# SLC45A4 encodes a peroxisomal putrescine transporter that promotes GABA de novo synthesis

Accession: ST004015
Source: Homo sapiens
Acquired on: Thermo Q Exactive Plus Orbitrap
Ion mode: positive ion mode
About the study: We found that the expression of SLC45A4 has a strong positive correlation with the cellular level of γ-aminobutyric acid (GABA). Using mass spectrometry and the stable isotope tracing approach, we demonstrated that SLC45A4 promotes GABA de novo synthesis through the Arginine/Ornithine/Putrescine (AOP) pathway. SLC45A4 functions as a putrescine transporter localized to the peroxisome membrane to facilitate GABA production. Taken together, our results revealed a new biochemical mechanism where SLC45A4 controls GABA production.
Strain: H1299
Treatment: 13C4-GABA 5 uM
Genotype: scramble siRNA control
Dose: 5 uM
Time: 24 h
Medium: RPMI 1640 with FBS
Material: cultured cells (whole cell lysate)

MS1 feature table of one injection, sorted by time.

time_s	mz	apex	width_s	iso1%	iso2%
369	139.914	1.3e5	21	-	-
369	532.825	1.2e5	5	-	-
369	302.904	8.2e4	6	-	-
369	538.743	8.0e4	4	-	-
369	192.966	7.2e4	10	-	-
369	378.890	6.2e4	9	-	-
369	291.957	6.0e4	5	-	-
369	280.913	5.8e4	13	-	-
369	133.101	4.3e4	3	-	-
369	614.813	4.1e4	4	-	-
369	383.107	3.6e4	4	-	-
369	289.958	2.9e5	5	-	-
369	177.878	1.9e5	9	-	-
369	276.867	1.3e5	6	-	-
369	572.882	1.3e5	7	-	-
369	297.999	1.0e5	5	-	-
369	634.738	9.2e4	7	-	-
369	491.886	9.1e4	6	-	-
369	574.880	7.0e4	5	-	-
369	317.923	6.5e4	5	-	-
369	686.835	5.3e4	5	-	-
369	209.105	4.4e4	3	-	-
369	255.951	3.7e4	4	-	-
369	670.860	3.5e4	2	-	-
369	139.941	3.1e5	4	-	-
369	318.917	1.9e5	6	-	-
369	492.880	1.8e5	7	-	-
369	472.784	1.6e5	6	-	-
369	222.000	1.5e5	19	-	-
369	112.896	1.4e5	16	-	-
369	516.278	1.3e5	4	-	-
369	472.803	1.2e5	5	-	-
369	411.876	1.0e5	9	-	-
369	387.935	8.5e4	5	-	-
369	81.988	7.3e4	10	-	-
369	418.869	6.5e4	8	-	-
369	221.904	5.5e4	6	-	-
369	194.904	5.0e4	3	-	-
369	360.812	4.8e4	15	-	-
369	234.088	4.8e4	5	-	-
369	380.924	4.4e4	9	-	-
369	509.853	3.6e4	3	-	-
369	90.055	3.4e4	2	-	-
370	336.852	2.9e5	7	-	-
370	269.039	2.5e5	6	-	-
370	180.871	2.4e5	9	-	-
370	628.800	2.0e5	5	-	-
370	532.805	1.8e5	6	-	-
370	392.347	1.8e5	5	31	-
370	416.854	1.6e5	4	-	-
370	474.764	1.5e5	8	-	-
370	212.015	1.4e5	5	-	-
370	434.828	1.4e5	6	-	-
370	497.154	1.3e5	7	-	-
370	632.758	1.1e5	5	-	-
370	536.764	1.0e5	10	-	-
370	434.848	9.2e4	5	-	-
370	418.853	8.6e4	4	-	-
370	338.849	8.5e4	7	-	-
370	568.781	8.1e4	4	-	-
370	514.831	8.1e4	3	-	-
370	590.857	8.0e4	6	-	-
370	474.782	7.4e4	6	-	-
370	396.899	7.0e4	9	-	-
370	612.816	6.6e4	11	-	-
370	416.894	6.5e4	5	-	-
370	666.758	6.0e4	5	-	-
370	197.955	5.8e4	23	-	-
370	379.928	5.5e4	7	-	-
370	634.761	5.4e4	4	-	-
370	180.974	5.2e4	18	-	-
370	258.878	5.2e4	14	-	-
370	428.795	4.6e4	6	-	-
370	348.156	4.6e4	12	-	-
370	766.711	4.5e4	3	-	-
370	628.823	4.5e4	2	-	-
370	728.757	4.5e4	3	-	-
370	287.220	4.2e4	64	-	-
370	488.835	4.1e4	4	-	-
370	276.907	3.8e4	6	-	-
370	321.130	3.4e4	6	-	-
370	222.899	3.1e5	6	-	-
370	470.805	2.7e5	5	-	-
370	432.850	2.2e5	5	-	-
370	140.959	2.1e5	7	-	-
370	276.850	1.8e5	7	-	-
370	274.909	1.8e5	8	-	-
370	314.897	1.5e5	10	-	-
370	626.824	1.5e5	4	-	-
370	434.866	1.1e5	4	-	-
370	107.120	1.0e5	10	-	-
370	534.804	1.0e5	5	-	-
370	119.925	8.1e4	7	-	-
370	630.802	7.8e4	3	-	-
370	476.762	7.0e4	8	-	-
370	632.782	6.6e4	5	-	-
370	243.099	6.6e4	11	-	-
370	536.783	5.6e4	5	-	-
370	320.857	5.2e4	6	-	-
370	494.877	4.6e4	4	-	-
370	573.883	4.3e4	5	-	-
370	304.862	4.2e4	4	-	-
370	223.999	4.0e4	22	-	-
370	325.142	4.0e4	23	-	-
370	724.799	3.9e4	2	-	-
370	188.068	3.8e4	4	-	-
370	317.114	2.8e5	13	-	-
370	530.825	2.6e5	5	-	-
370	231.084	1.6e5	5	-	-
370	329.061	1.4e5	6	-	-
370	408.342	1.1e5	6	-	-
370	77.927	1.1e5	8	-	-
370	416.873	1.1e5	7	-	-
370	486.836	8.7e4	5	-	-
370	388.860	8.6e4	5	-	-
370	166.950	7.2e4	6	-	-
370	412.874	6.9e4	6	-	-
370	206.006	6.6e4	5	-	-
370	172.979	6.0e4	7	-	-
370	237.891	5.7e4	8	-	-
370	171.973	5.1e4	7	-	-
370	454.831	4.9e4	4	-	-
370	726.772	4.8e4	4	-	-
370	84.912	4.2e4	10	-	-
370	476.866	4.1e4	5	-	-
370	351.898	3.3e4	6	-	-
370	272.044	2.0e5	7	-	-
370	192.906	1.5e5	6	-	-
370	438.787	1.4e5	13	-	-
370	313.899	1.3e5	14	-	-
370	196.961	1.2e5	8	-	-
370	316.785	1.1e5	13	-	-
370	347.182	1.0e5	15	-	-
370	358.813	8.0e4	5	-	-
370	319.881	7.5e4	5	-	-
370	448.872	7.2e4	14	-	-
370	98.926	6.5e4	10	-	-
370	433.872	6.4e4	4	-	-
370	436.827	5.9e4	5	-	-
370	322.874	5.0e4	4	-	-
370	316.087	4.9e4	14	-	-
370	273.189	4.7e4	28	-	-
370	142.957	4.7e4	5	-	-
370	175.152	4.4e4	8	-	-
370	438.806	3.7e4	6	-	-
371	332.064	1.3e5	6	-	-
371	410.878	1.3e5	8	-	-
371	476.903	1.2e5	8	-	-
371	356.854	1.1e5	6	-	-
371	436.808	1.0e5	8	-	-
371	256.973	9.4e4	20	-	-
371	636.718	8.7e4	8	-	-
371	234.082	6.2e4	16	-	-
371	668.735	6.2e4	4	-	-
371	314.844	5.6e4	12	-	-
371	420.867	5.0e4	9	-	-
371	512.873	5.0e4	4	-	-
371	223.173	3.8e4	21	-	-
371	376.805	1.5e5	8	-	-
371	630.779	1.5e5	5	-	-
371	534.784	1.3e5	6	-	-
371	140.917	8.9e4	11	-	-
371	340.829	7.8e4	13	-	-
371	101.116	6.3e4	11	-	-
371	318.118	5.9e4	11	-	-
371	670.715	5.3e4	5	-	-
371	203.068	5.1e4	15	-	-
371	287.125	4.9e4	7	-	-
371	339.026	4.8e4	4	-	-
371	672.695	4.4e4	6	-	-
371	574.719	4.1e4	4	-	-
371	586.783	4.1e4	6	-	-
371	770.670	3.6e4	1	-	-
371	91.052	3.3e4	19	-	-
371	234.839	1.2e5	14	-	-
371	710.792	4.9e4	5	-	-
372	232.810	1.2e5	18	-	-
372	298.922	8.4e4	13	-	-
372	233.097	6.4e4	12	-	-
372	440.785	6.1e4	14	-	-
372	282.947	4.9e4	18	-	-
372	540.741	4.1e4	6	-	-
372	329.208	1.4e5	13	-	-
372	277.104	1.2e5	17	-	-
372	153.963	5.2e4	3	-	-
372	179.876	5.0e4	7	-	-
372	676.653	4.3e4	10	-	-
372	412.763	8.6e4	9	-	-
372	354.950	5.8e4	13	-	-
372	414.761	4.4e4	5	-	-
372	538.762	4.4e4	8	-	-
372	553.089	4.3e4	6	-	-
372	297.930	3.7e4	3	-	-
372	370.753	3.6e4	4	-	-
372	383.107	3.4e4	5	-	-
373	400.180	3.0e5	14	-	-
373	266.151	1.2e5	13	-	-
373	576.698	6.2e4	11	-	-
373	241.083	5.2e4	13	-	-
373	321.130	3.4e4	5	-	-
373	278.829	1.2e5	13	-	-
373	378.785	1.2e5	13	-	-
373	115.619	8.7e4	7	-	-
373	320.892	8.0e4	15	-	-
373	130.123	6.9e4	13	-	-
373	430.242	6.6e4	13	-	-
373	322.891	6.3e4	15	-	-
373	614.814	4.1e4	3	-	-
373	255.951	3.8e4	7	-	-
373	314.787	2.9e5	13	-	-
373	318.895	1.4e5	14	-	-
373	331.151	5.9e4	14	-	-
373	488.807	4.9e4	14	-	-
373	674.673	4.7e4	6	-	-
374	289.140	3.1e5	16	16	-
374	249.052	1.2e5	13	-	-
374	198.950	9.7e4	21	-	-
374	175.180	9.1e4	10	-	-
374	285.182	7.9e4	12	-	-
374	273.109	5.7e4	8	-	-
374	245.114	4.6e4	14	-	-
374	736.674	4.0e4	3	-	-
374	476.743	1.3e5	12	-	-
374	159.659	8.9e4	6	-	-
374	640.697	8.3e4	12	-	-
374	235.076	5.0e4	17	-	-
374	277.826	4.3e4	10	-	-
374	738.654	3.2e4	3	-	-
374	279.081	4.4e4	14	-	-
374	217.047	3.9e4	10	-	-
375	638.698	1.2e5	12	-	-
375	401.174	9.5e4	13	-	-
375	202.096	6.8e4	4	-	-
375	298.948	3.7e4	8	-	-
375	288.776	3.6e4	5	-	-
375	184.073	6.4e4	12	-	-
375	208.110	3.7e4	5	-	-
375	390.830	3.8e4	8	-	-
375	200.945	3.5e4	7	-	-
376	334.864	1.2e5	20	-	-
376	303.120	3.7e4	7	-	-
376	147.171	3.5e4	5	-	-
376	224.186	1.6e5	10	-	-
376	252.918	6.4e4	20	-	-
376	292.853	5.7e4	13	-	-
376	168.154	5.6e4	4	-	-
376	428.035	5.8e4	14	-	-
376	235.012	3.4e4	4	-	-
377	223.191	1.8e5	4	-	-
377	432.840	8.2e4	10	-	-
377	187.120	4.7e4	5	-	-
377	162.899	9.3e4	21	-	-
377	132.065	3.8e4	20	-	-
377	211.012	1.1e5	19	-	-
377	381.253	5.0e4	16	-	-
377	488.056	4.6e4	13	-	-
377	550.894	4.6e4	22	-	-
377	215.223	3.7e4	18	-	-
377	248.169	3.2e4	13	-	-
378	166.135	8.4e4	6	-	-
378	298.813	6.0e4	10	-	-
378	164.141	1.9e5	7	-	-
378	214.962	1.2e5	22	-	-
378	157.097	6.2e4	10	-	-
378	260.857	3.3e4	6	-	-
379	170.154	1.2e5	7	-	-
379	213.159	4.7e4	17	-	-
379	231.254	1.3e5	34	-	-
379	167.145	4.3e4	5	-	-
379	291.096	3.6e4	14	-	-
380	216.867	7.8e4	14	-	-
380	84.081	6.7e4	36	-	-
380	255.097	5.0e4	11	-	-
380	160.181	4.6e4	20	-	-
380	352.123	4.3e4	16	-	-
380	101.116	3.4e4	11	-	-
380	135.097	3.4e4	11	-	-
381	137.107	4.1e4	11	-	-
381	107.120	3.8e4	8	-	-
381	125.107	3.3e4	13	-	-
381	207.992	3.2e4	11	-	-
381	89.079	4.5e4	17	-	-
382	112.112	1.9e5	22	-	-
382	100.087	8.0e4	18	-	-
382	124.076	4.1e4	14	-	-
382	139.050	4.8e4	12	-	-
382	296.242	3.3e4	8	-	-
383	87.092	7.2e4	15	-	-
383	202.180	5.2e4	17	-	-
383	127.123	4.7e4	14	-	-
383	139.018	4.6e4	15	-	-
383	141.138	3.9e4	13	-	-
383	135.080	3.7e4	11	-	-
383	122.096	3.7e4	12	-	-
383	245.042	3.6e4	14	-	-
383	113.107	1.4e5	17	-	-
383	167.055	7.7e4	16	-	-
383	115.095	5.3e4	17	-	-
383	74.061	5.3e4	17	-	-
383	200.004	1.2e5	16	-	-
383	534.918	4.4e4	15	-	-
384	399.250	3.9e4	14	-	-
384	101.060	3.4e4	10	-	-
384	297.903	3.3e4	8	-	-
384	212.149	7.9e4	13	-	-
384	164.078	3.6e4	12	-	-
384	134.117	1.1e5	16	-	-
384	226.180	6.9e4	11	-	-
385	146.117	2.5e5	14	-	-
385	106.086	1.4e5	14	-	-
385	90.092	9.2e4	13	-	-
385	452.918	7.8e4	18	-	-
385	288.289	7.7e4	17	-	-
385	192.138	4.7e4	18	-	-
385	117.091	4.4e4	13	-	-
385	166.086	4.3e4	13	-	-
385	90.055	4.3e4	19	-	-
385	157.133	3.8e4	12	-	-
385	444.379	5.0e4	14	-	-
385	361.183	4.9e4	13	-	-
385	388.341	3.6e4	11	-	-
385	416.373	3.3e4	9	-	-
385	156.102	3.3e4	11	-	-
386	419.274	8.4e4	10	-	-
386	219.017	5.1e4	20	-	-
386	207.159	5.0e4	21	-	-
386	143.081	3.7e4	12	-	-
386	310.222	3.7e4	11	-	-
386	146.081	3.7e4	12	-	-
386	336.310	3.6e4	11	-	-
386	156.149	3.4e4	11	-	-
386	167.964	3.4e4	13	-	-
386	394.930	3.4e4	5	-	-
386	141.998	3.3e4	14	-	-
386	122.081	2.4e5	14	-	-
386	142.035	2.0e5	15	-	-
386	297.990	1.8e5	10	-	-
386	228.195	1.2e5	14	-	-
386	176.996	8.2e4	16	-	-
386	168.052	6.2e4	15	-	-
386	145.097	5.2e4	19	-	-
386	256.175	5.1e4	9	-	-
386	150.112	5.1e4	13	-	-
386	165.965	5.0e4	15	-	-
386	239.148	4.9e4	12	-	-
386	156.138	4.9e4	16	-	-
386	230.247	4.4e4	16	-	-
386	113.071	4.4e4	18	-	-
386	247.226	4.2e4	15	-	-
386	208.075	4.1e4	15	-	-
386	296.953	3.8e4	6	-	-
386	252.188	3.8e4	8	-	-
386	172.097	3.7e4	10	-	-
386	395.967	3.6e4	11	-	-
386	144.032	3.4e4	10	-	-
386	89.060	3.3e4	10	-	-
386	144.982	1.9e5	14	-	-
386	354.941	1.6e5	12	-	-
386	157.974	1.3e5	18	-	-
386	149.059	1.2e5	13	-	-
386	332.148	1.2e5	12	-	-
386	388.211	1.1e5	9	-	-
386	436.941	8.0e4	16	-	-
386	177.007	6.5e4	15	-	-
386	315.122	6.3e4	13	-	-
386	159.970	5.5e4	19	-	-
386	431.384	4.9e4	8	-	-
386	240.130	4.3e4	16	-	-
386	256.154	4.2e4	12	-	-
386	436.341	3.7e4	7	-	-
386	344.157	3.7e4	13	-	-
386	141.066	3.4e4	12	-	-
387	118.086	3.0e5	14	-	-
387	158.025	2.6e5	6	-	-
387	360.180	2.3e5	14	-	-
387	196.154	1.4e5	10	-	-
387	238.201	1.2e5	11	-	-
387	194.117	9.4e4	15	-	-
387	226.072	6.3e4	14	-	-
387	125.025	5.7e4	15	-	-
387	158.972	5.6e4	19	-	-
387	264.253	5.5e4	13	-	-
387	309.226	5.0e4	11	-	-
387	327.007	4.9e4	19	-	-
387	299.970	4.5e4	7	-	-
387	112.979	4.1e4	13	-	-
387	170.117	4.0e4	13	-	-
387	255.980	3.9e4	8	-	-
387	97.992	3.8e4	16	-	-
387	76.076	3.6e4	10	-	-
387	128.107	3.4e4	15	-	-
387	141.983	3.2e4	13	-	-
387	251.185	2.7e5	14	-	-
387	277.128	1.6e5	15	-	-
387	146.980	9.3e4	12	-	-
387	79.044	8.7e4	5	-	-
387	240.180	8.3e4	12	-	-
387	281.029	7.2e4	7	-	-
387	244.190	5.6e4	10	-	-
387	223.058	5.6e4	20	-	-
